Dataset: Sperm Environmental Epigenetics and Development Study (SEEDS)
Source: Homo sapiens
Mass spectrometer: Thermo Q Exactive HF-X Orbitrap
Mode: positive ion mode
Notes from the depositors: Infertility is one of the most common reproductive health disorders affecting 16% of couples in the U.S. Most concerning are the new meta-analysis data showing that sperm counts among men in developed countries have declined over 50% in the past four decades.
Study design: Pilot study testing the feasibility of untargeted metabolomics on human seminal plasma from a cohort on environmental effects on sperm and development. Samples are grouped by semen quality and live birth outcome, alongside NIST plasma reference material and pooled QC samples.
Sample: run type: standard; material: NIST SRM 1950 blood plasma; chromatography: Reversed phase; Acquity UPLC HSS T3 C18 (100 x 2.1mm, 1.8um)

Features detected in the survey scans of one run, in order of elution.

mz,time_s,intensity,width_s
118.1251,160,1.4e5,8
188.0081,160,1.2e5,27
163.9806,160,1.2e5,26
162.9588,160,1.2e5,27
129.1387,160,1.1e5,23
154.0693,161,1.7e6,6
121.0165,161,1.5e5,52
170.9793,161,1.3e5,35
162.0584,163,8.9e6,8
145.0319,163,1.5e6,6
164.0542,163,3.5e5,6
153.0071,164,6.0e5,26
150.9650,164,2.1e5,132
159.1129,164,1.2e5,12
161.0122,166,2.9e6,64
122.9740,166,2.3e6,135
178.9638,166,1.7e6,156
172.9925,166,1.1e6,40
179.0227,166,7.7e5,293
194.1177,166,5.7e5,38
163.0026,166,3.0e5,291
160.1333,166,2.0e5,127
153.9672,166,1.6e5,81
148.0394,166,1.4e5,21
182.9906,166,1.1e5,18
102.1278,167,1.2e6,68
82.0264,167,1.9e5,79
163.0391,167,1.2e5,11
155.0816,169,6.8e5,5
151.9694,169,4.4e5,145
481.8905,169,1.7e5,47
108.0433,169,1.4e5,26
105.0700,169,1.1e5,27
152.9693,170,1.9e6,224
148.9738,170,1.1e6,141
157.0473,170,2.5e5,6
105.9639,170,1.6e5,30
210.1125,170,1.5e5,35
369.3515,170,1.4e5,14
112.0393,172,2.4e5,67
120.0199,172,1.4e5,58
139.0367,173,6.0e6,5
99.0441,173,3.6e6,6
155.0316,173,1.5e6,6
131.0704,173,2.1e5,47
166.0476,173,2.1e5,14
166.0863,173,2.0e5,24
127.0867,173,1.6e5,143
163.9806,173,1.3e5,9
169.0472,175,4.9e6,6
75.0999,175,1.0e5,18
149.0123,176,6.5e6,21
159.0132,176,5.2e6,114
163.9726,176,1.7e5,49
87.9606,176,1.3e5,40
139.0752,176,1.2e5,11
181.0719,176,1.1e5,15
104.9634,178,5.7e6,208
187.0400,178,8.3e5,6
129.0911,178,1.1e5,30
179.9919,179,2.5e5,173
248.9672,179,1.7e5,61
223.0580,179,1.6e5,9
126.0275,179,1.5e5,64
181.0491,179,1.3e5,15
84.9590,181,2.4e5,9
142.9495,181,1.6e5,44
309.2034,181,1.5e5,38
168.0632,181,1.4e5,18
223.0702,181,1.4e5,20
192.0656,182,4.3e6,4
94.0652,182,2.7e6,4
136.0758,182,2.5e6,4
146.0602,182,1.8e6,4
187.0578,182,8.7e5,6
130.9819,182,4.4e5,23
116.1435,182,2.8e5,54
301.1409,182,1.5e5,58
313.1433,182,1.4e5,78
134.9626,182,1.3e5,20
101.0598,184,1.7e6,6
141.0523,184,1.2e6,6
161.0186,187,1.8e6,8
139.0503,187,2.0e5,23
104.9482,187,1.7e5,91
125.0594,187,1.3e5,6
120.9809,188,8.4e6,71
161.0121,188,2.8e6,15
123.0441,188,8.7e5,79
126.0551,188,7.7e5,42
127.0502,188,5.7e5,21
128.0456,188,2.6e5,425
141.0547,188,1.3e5,70
119.9810,188,1.0e5,12
149.0123,190,8.9e6,15
152.0706,190,4.1e6,6
197.0060,190,2.0e5,20
143.0701,190,1.6e5,20
107.0017,190,1.2e5,21
173.0785,191,9.8e6,5
